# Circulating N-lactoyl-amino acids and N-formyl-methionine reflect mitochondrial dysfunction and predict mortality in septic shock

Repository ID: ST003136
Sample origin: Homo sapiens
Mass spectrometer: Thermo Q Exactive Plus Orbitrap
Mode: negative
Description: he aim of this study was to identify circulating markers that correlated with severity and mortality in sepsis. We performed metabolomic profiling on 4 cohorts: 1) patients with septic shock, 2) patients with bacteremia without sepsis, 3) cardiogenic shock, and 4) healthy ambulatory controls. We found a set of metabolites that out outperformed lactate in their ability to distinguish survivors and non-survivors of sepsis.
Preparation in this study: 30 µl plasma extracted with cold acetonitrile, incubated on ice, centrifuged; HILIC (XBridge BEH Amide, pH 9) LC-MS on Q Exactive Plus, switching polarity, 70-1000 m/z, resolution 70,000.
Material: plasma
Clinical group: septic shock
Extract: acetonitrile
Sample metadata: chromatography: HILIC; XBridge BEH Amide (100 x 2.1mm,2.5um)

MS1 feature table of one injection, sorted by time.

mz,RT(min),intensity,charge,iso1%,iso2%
449.133,3.00,9.3e4,-,-,-
264.034,3.00,9.2e4,-,-,-
106.041,3.00,9.0e4,-,-,-
233.029,3.00,6.4e4,-,-,-
281.089,3.00,5.5e4,-,-,-
151.052,3.00,5.2e4,-,-,-
132.929,3.00,4.4e4,-,-,-
88.004,3.00,3.8e4,-,-,-
333.084,3.02,5.9e5,-,-,-
284.089,3.02,5.0e5,1,14,-
368.067,3.02,3.8e5,-,-,-
319.069,3.02,3.5e5,-,-,-
161.046,3.02,2.8e5,-,-,-
407.169,3.02,1.1e5,-,-,-
302.020,3.02,7.8e4,-,-,-
343.053,3.02,7.0e4,-,-,-
608.179,3.02,5.4e4,-,-,-
358.052,3.02,4.8e4,-,-,-
233.155,3.02,4.7e4,-,-,-
283.049,3.02,4.2e4,-,-,-
150.018,3.02,3.6e4,-,-,-
341.110,3.04,1.6e5,-,-,-
171.066,3.04,3.5e4,-,-,-
330.085,3.06,3.1e5,-,-,-
173.008,3.06,2.6e5,-,-,-
149.047,3.06,1.4e5,-,-,-
329.056,3.06,1.3e5,-,-,-
413.122,3.06,1.1e5,-,-,-
349.078,3.06,6.7e4,-,-,-
573.196,3.06,3.7e4,-,-,-
338.075,3.08,1.7e5,-,-,-
451.159,3.08,1.5e5,1,27,-
127.001,3.08,1.4e5,-,-,-
217.037,3.08,1.4e5,-,-,-
262.620,3.08,1.2e5,2,33,-
334.088,3.08,9.9e4,-,-,-
263.054,3.08,6.3e4,-,-,-
454.134,3.08,5.3e4,-,-,-
352.066,3.08,4.4e4,-,-,-
124.002,3.10,2.2e5,-,-,-
114.936,3.10,1.7e5,-,-,-
208.985,3.10,1.6e5,-,-,-
177.041,3.10,1.5e5,-,-,-
263.628,3.10,7.4e4,-,-,-
135.012,3.10,7.1e4,-,-,-
120.057,3.10,4.5e4,-,-,-
427.114,3.12,4.1e5,-,-,-
428.106,3.12,3.4e5,1,46,-
303.052,3.12,2.8e5,-,-,-
239.009,3.12,2.4e5,-,-,-
135.066,3.12,1.1e5,-,-,-
305.049,3.12,1.0e5,-,-,-
395.096,3.12,7.9e4,-,-,-
110.036,3.14,1.0e6,-,-,-
613.225,3.14,3.7e5,1,31,-
197.808,3.14,2.3e5,-,-,-
195.811,3.14,1.9e5,-,-,-
273.992,3.14,1.6e5,-,-,-
489.163,3.14,1.5e5,-,-,-
195.087,3.14,1.2e5,-,-,-
199.805,3.14,1.2e5,-,-,-
119.947,3.14,1.2e5,-,-,-
562.220,3.14,8.5e4,-,-,-
366.094,3.14,6.8e4,-,-,-
411.105,3.14,6.8e4,-,-,-
148.040,3.14,6.7e4,-,-,-
187.003,3.16,1.1e6,1,6,36
213.017,3.16,4.1e5,-,-,-
425.120,3.16,2.4e5,-,-,-
250.949,3.16,2.3e5,-,-,-
92.026,3.16,1.7e5,-,-,-
303.083,3.16,1.6e5,-,-,-
134.047,3.16,1.2e5,-,-,-
220.013,3.16,1.1e5,-,-,-
166.861,3.16,1.1e5,-,-,-
369.180,3.16,8.6e4,-,-,-
162.866,3.16,4.3e4,-,-,-
269.151,3.18,9.4e5,1,16,-
281.070,3.18,8.9e5,1,13,-
152.884,3.18,8.5e5,-,-,-
150.887,3.18,8.4e5,-,-,-
171.008,3.18,7.8e5,-,-,-
129.019,3.18,6.9e5,-,-,-
288.922,3.18,5.2e5,-,-,-
286.925,3.18,4.9e5,-,-,-
154.881,3.18,3.2e5,-,-,-
277.083,3.18,2.8e5,-,-,-
186.056,3.18,2.1e5,-,-,-
317.066,3.18,2.0e5,-,-,-
290.919,3.18,2.0e5,-,-,-
110.025,3.18,1.9e5,-,-,-
202.072,3.18,1.9e5,-,-,-
132.900,3.18,1.7e5,-,-,-
204.030,3.18,1.7e5,-,-,-
201.027,3.18,1.4e5,-,-,-
215.014,3.18,1.4e5,-,-,-
181.041,3.18,1.4e5,-,-,-
168.858,3.18,1.2e5,-,-,-
268.028,3.18,1.1e5,-,-,-
125.900,3.18,1.1e5,-,-,-
320.065,3.18,1.1e5,-,-,-
220.065,3.18,1.0e5,-,-,-
178.042,3.18,9.5e4,-,-,-
112.047,3.18,9.2e4,-,-,-
309.055,3.18,8.9e4,-,-,-
136.028,3.18,7.3e4,-,-,-
112.040,3.18,7.2e4,-,-,-
344.730,3.18,6.9e4,-,-,-
238.108,3.18,5.9e4,-,-,-
127.897,3.18,5.8e4,-,-,-
111.020,3.20,1.1e6,-,-,-
191.020,3.20,9.5e5,1,7,-
136.892,3.20,9.3e5,-,-,-
389.137,3.20,8.7e5,-,-,-
144.045,3.20,7.3e5,-,-,-
121.029,3.20,7.0e5,-,-,-
306.056,3.20,6.7e5,1,14,-
108.902,3.20,5.9e5,-,-,-
268.801,3.20,5.4e5,-,-,-
123.902,3.20,4.0e5,-,-,-
149.987,3.20,3.8e5,-,-,-
197.068,3.20,3.7e5,-,-,-
173.004,3.20,3.6e5,-,-,-
266.804,3.20,3.6e5,-,-,-
110.899,3.20,3.3e5,-,-,-
342.032,3.20,2.9e5,-,-,-
284.775,3.20,2.2e5,-,-,-
158.871,3.20,2.1e5,-,-,-
272.795,3.20,1.6e5,-,-,-
286.772,3.20,1.6e5,-,-,-
226.816,3.20,1.4e5,-,-,-
344.029,3.20,1.4e5,-,-,-
160.868,3.20,1.3e5,-,-,-
282.033,3.20,1.3e5,-,-,-
281.020,3.20,1.2e5,-,-,-
200.031,3.20,1.2e5,-,-,-
142.066,3.20,1.1e5,-,-,-
705.205,3.20,1.1e5,-,-,-
349.167,3.20,9.0e4,-,-,-
237.034,3.20,8.8e4,-,-,-
503.116,3.20,8.6e4,-,-,-
200.056,3.20,8.5e4,-,-,-
324.762,3.20,8.2e4,-,-,-
328.162,3.20,7.9e4,-,-,-
427.125,3.20,7.7e4,-,-,-
194.906,3.20,7.7e4,-,-,-
229.038,3.20,7.2e4,-,-,-
342.078,3.20,7.0e4,-,-,-
135.971,3.20,6.9e4,-,-,-
384.718,3.20,6.9e4,-,-,-
633.712,3.20,6.7e4,2,81,-
214.837,3.20,6.4e4,-,-,-
80.964,3.20,5.5e4,-,-,-
340.737,3.20,5.1e4,-,-,-
182.028,3.22,4.1e5,-,-,-
210.842,3.22,3.8e5,-,-,-
280.037,3.22,3.8e5,-,-,-
281.114,3.22,3.4e5,-,-,-
167.837,3.22,3.0e5,-,-,-
169.834,3.22,2.9e5,-,-,-
391.134,3.22,2.6e5,1,22,28
212.839,3.22,2.4e5,-,-,-
326.759,3.22,1.6e5,-,-,-
197.032,3.22,1.6e5,-,-,-
282.778,3.22,1.6e5,-,-,-
80.965,3.22,1.6e5,-,-,-
358.027,3.22,1.5e5,-,-,-
328.757,3.22,1.5e5,-,-,-
267.135,3.22,1.5e5,-,-,-
271.041,3.22,1.4e5,-,-,-
313.120,3.22,1.1e5,-,-,-
581.241,3.22,1.1e5,-,-,-
270.044,3.22,1.1e5,-,-,-
137.892,3.22,1.1e5,-,-,-
398.104,3.22,1.1e5,-,-,-
439.164,3.22,9.4e4,-,-,-
327.067,3.22,8.5e4,-,-,-
262.066,3.22,7.4e4,-,-,-
325.050,3.22,7.1e4,-,-,-
79.957,3.22,7.1e4,-,-,-
580.313,3.22,7.1e4,-,-,-
228.813,3.22,6.6e4,-,-,-
214.028,3.24,9.6e5,1,15,32
311.071,3.24,7.1e5,1,18,-
134.061,3.24,7.0e5,-,-,-
279.099,3.24,6.7e5,-,-,-
98.967,3.24,4.8e5,-,-,-
257.078,3.24,4.4e5,-,-,-
270.798,3.24,4.2e5,-,-,-
135.895,3.24,3.5e5,-,-,-
113.049,3.24,3.4e5,-,-,-
211.061,3.24,3.3e5,-,-,-
208.845,3.24,2.8e5,-,-,-
245.139,3.24,2.6e5,-,-,-
371.105,3.24,1.9e5,-,-,-
291.075,3.24,1.8e5,-,-,-
219.037,3.24,1.7e5,-,-,-
291.112,3.24,1.6e5,-,-,-
171.832,3.24,1.5e5,-,-,-
383.013,3.24,1.3e5,-,-,-
191.058,3.24,1.3e5,-,-,-
159.030,3.24,1.2e5,-,-,-
207.054,3.24,1.0e5,-,-,-
162.023,3.24,9.6e4,-,-,-
149.072,3.24,9.6e4,-,-,-
293.073,3.24,9.5e4,-,-,-
476.183,3.24,9.5e4,-,-,-
357.159,3.24,9.2e4,-,-,-
200.129,3.24,9.0e4,-,-,-
466.253,3.24,8.8e4,-,-,-
302.065,3.24,8.7e4,-,-,-
239.040,3.24,7.4e4,-,-,-
138.986,3.24,6.9e4,-,-,-
140.986,3.24,6.8e4,-,-,-
180.013,3.24,6.8e4,-,-,-
277.033,3.24,6.7e4,-,-,-
271.192,3.24,6.5e4,-,-,-
140.035,3.24,6.2e4,-,-,-
360.025,3.24,6.2e4,-,-,-
526.248,3.24,6.0e4,-,-,-
250.982,3.24,5.6e4,-,-,-
467.140,3.24,5.5e4,-,-,-
373.102,3.24,5.4e4,-,-,-
442.142,3.24,5.3e4,-,-,-
199.007,3.24,4.7e4,-,-,-
217.027,3.26,1.0e6,1,12,30
419.112,3.26,9.7e5,1,19,30
263.064,3.26,9.3e5,-,-,-
186.041,3.26,6.8e5,1,11,-
257.151,3.26,6.8e5,1,16,-
249.088,3.26,6.0e5,1,16,-
319.045,3.26,5.3e5,-,-,-
509.276,3.26,4.7e5,-,-,-
162.839,3.26,3.5e5,1,13,-
315.042,3.26,3.4e5,1,19,-
170.997,3.26,3.2e5,-,-,-
188.093,3.26,2.9e5,-,-,-
193.035,3.26,2.5e5,-,-,-
292.071,3.26,2.3e5,-,-,-
390.141,3.26,2.2e5,-,-,-
293.176,3.26,2.1e5,-,-,-
440.138,3.26,2.0e5,-,-,-
149.025,3.26,1.6e5,-,-,-
175.025,3.26,1.4e5,-,-,-
175.001,3.26,1.4e5,-,-,-
224.060,3.26,1.4e5,-,-,-
347.102,3.26,1.4e5,-,-,-
179.047,3.26,1.4e5,-,-,-
342.734,3.26,1.3e5,-,-,-
248.096,3.26,1.2e5,-,-,-
322.050,3.26,1.2e5,-,-,-
184.005,3.26,1.1e5,-,-,-
119.050,3.26,1.1e5,-,-,-
329.152,3.26,9.8e4,-,-,-
257.043,3.26,9.1e4,-,-,-
294.068,3.26,7.5e4,-,-,-
336.160,3.26,7.3e4,-,-,-
192.050,3.26,7.1e4,-,-,-
159.845,3.26,7.1e4,-,-,-
196.048,3.26,7.0e4,-,-,-
216.124,3.26,6.6e4,-,-,-
171.043,3.26,6.3e4,-,-,-
386.716,3.26,6.0e4,-,-,-
353.056,3.26,6.0e4,-,-,-
245.061,3.26,5.4e4,-,-,-
92.931,3.26,5.3e4,-,-,-
291.084,3.26,5.2e4,-,-,-
288.769,3.26,4.9e4,-,-,-
334.118,3.28,9.5e5,1,15,33
239.093,3.28,5.7e5,1,14,-
265.061,3.28,3.3e5,-,-,-
168.832,3.28,2.5e5,-,-,-
158.939,3.28,2.5e5,-,-,-
225.065,3.28,1.9e5,-,-,-
321.042,3.28,1.8e5,-,-,-
222.968,3.28,1.7e5,-,-,-
258.992,3.28,1.3e5,-,-,-
275.036,3.28,1.2e5,-,-,-
257.176,3.28,1.0e5,-,-,-
178.035,3.28,9.2e4,-,-,-
363.076,3.28,9.0e4,-,-,-
222.077,3.28,8.8e4,-,-,-
243.028,3.28,8.6e4,-,-,-
176.961,3.28,8.5e4,-,-,-
200.986,3.28,8.3e4,-,-,-
161.842,3.28,8.1e4,-,-,-
182.032,3.28,8.0e4,-,-,-
173.039,3.28,7.5e4,-,-,-
443.257,3.28,7.3e4,-,-,-
262.060,3.28,6.7e4,-,-,-
173.968,3.28,5.6e4,-,-,-
280.938,3.28,4.9e4,-,-,-
197.046,3.29,9.9e5,1,8,-
135.045,3.29,7.2e5,-,-,-
163.040,3.29,6.8e5,1,11,-
208.935,3.29,6.3e5,-,-,-
132.868,3.29,4.4e5,-,-,-
220.971,3.29,3.9e5,-,-,-
200.035,3.29,3.7e5,-,-,-
172.098,3.29,2.8e5,-,-,-
465.249,3.29,2.7e5,-,-,-
495.297,3.29,2.2e5,1,31,-
276.978,3.29,1.9e5,-,-,-
134.037,3.29,1.8e5,-,-,-
481.220,3.29,1.2e5,-,-,-
280.102,3.29,1.1e5,-,-,-
202.032,3.29,1.1e5,-,-,-
300.068,3.29,1.1e5,-,-,-
251.945,3.29,9.5e4,-,-,-
301.052,3.29,8.8e4,-,-,-
278.975,3.29,8.7e4,-,-,-
221.053,3.29,7.2e4,-,-,-
369.119,3.29,7.2e4,-,-,-
186.077,3.29,7.0e4,-,-,-
251.050,3.29,6.8e4,-,-,-
200.104,3.29,6.1e4,-,-,-
211.049,3.31,8.7e5,1,6,31
199.038,3.31,8.1e5,-,-,-
209.033,3.31,8.1e5,-,-,-
166.835,3.31,5.6e5,-,-,-
173.057,3.31,5.4e5,-,-,-
160.842,3.31,3.5e5,-,-,-
210.932,3.31,2.7e5,-,-,-
201.035,3.31,2.6e5,-,-,-
211.031,3.31,2.4e5,-,-,-
254.939,3.31,1.7e5,-,-,-
510.279,3.31,1.6e5,-,-,-
198.059,3.31,1.5e5,-,-,-
528.264,3.31,1.5e5,-,-,-
107.050,3.31,1.3e5,-,-,-
166.984,3.31,1.3e5,-,-,-
343.995,3.31,1.3e5,-,-,-
277.090,3.31,1.1e5,-,-,-
234.931,3.31,9.4e4,-,-,-
277.096,3.31,7.3e4,-,-,-
321.001,3.31,7.1e4,-,-,-
283.109,3.31,6.8e4,-,-,-
253.942,3.31,6.6e4,-,-,-
255.064,3.31,4.7e4,-,-,-
330.919,3.33,4.3e5,1,27,40
252.942,3.33,4.2e5,-,-,-
249.034,3.33,2.5e5,-,-,-
312.909,3.33,1.7e5,-,-,-
285.011,3.33,1.3e5,-,-,-
329.923,3.33,1.0e5,-,-,-
267.035,3.33,1.0e5,-,-,-
314.905,3.33,9.4e4,-,-,-
199.954,3.33,8.2e4,-,-,-
175.072,3.33,7.4e4,-,-,-
346.092,3.35,4.1e5,-,-,-
310.116,3.35,3.6e5,1,11,-
348.089,3.35,1.4e5,-,-,-
367.055,3.35,1.3e5,-,-,-
276.932,3.35,8.7e4,-,-,-
209.934,3.35,6.2e4,-,-,-
369.052,3.35,4.8e4,-,-,-
259.921,3.35,4.1e4,-,-,-
258.921,3.37,2.2e5,-,-,-
253.019,3.37,7.0e4,-,-,-
286.912,3.37,4.3e4,-,-,-
250.945,3.37,3.9e4,-,-,-
135.012,3.37,3.8e4,-,-,-
245.078,3.39,7.4e5,1,11,-
263.628,3.39,1.5e5,-,-,-
282.052,3.39,8.6e4,-,-,-
172.958,3.39,6.4e4,-,-,-
113.036,3.39,4.2e4,-,-,-
118.969,3.39,4.0e4,-,-,-
242.985,3.39,3.6e4,-,-,-
305.099,3.41,8.6e4,-,-,-
276.055,3.41,5.0e4,-,-,-
185.022,3.43,3.6e5,-,-,-
187.019,3.43,1.3e5,-,-,-
97.005,3.43,6.7e4,-,-,-
385.028,3.43,6.5e4,-,-,-
162.042,3.43,6.3e4,-,-,-
232.925,3.43,5.2e4,-,-,-
195.011,3.43,3.6e4,-,-,-
583.257,3.43,3.5e4,-,-,-
248.024,3.45,8.0e5,1,10,4
137.036,3.45,2.9e5,-,-,-
114.031,3.45,1.2e5,-,-,-
193.013,3.45,9.5e4,-,-,-
125.900,3.45,7.3e4,-,-,-
295.052,3.45,4.0e4,-,-,-
171.139,3.45,3.6e4,-,-,-
293.055,3.50,9.8e4,-,-,-
651.701,3.52,2.1e5,2,74,-
562.220,3.52,8.9e4,-,-,-
705.205,3.52,7.7e4,-,-,-
633.712,3.52,5.8e4,-,-,-
151.040,3.54,2.9e5,-,-,-
599.321,3.54,1.3e5,-,-,-
200.951,3.54,4.7e4,-,-,-
239.060,3.54,3.7e4,-,-,-
215.015,3.56,6.9e5,1,6,33
619.289,3.56,6.7e5,1,33,8
597.305,3.56,1.8e5,-,-,-
332.077,3.56,9.3e4,-,-,-
296.100,3.56,5.0e4,-,-,-
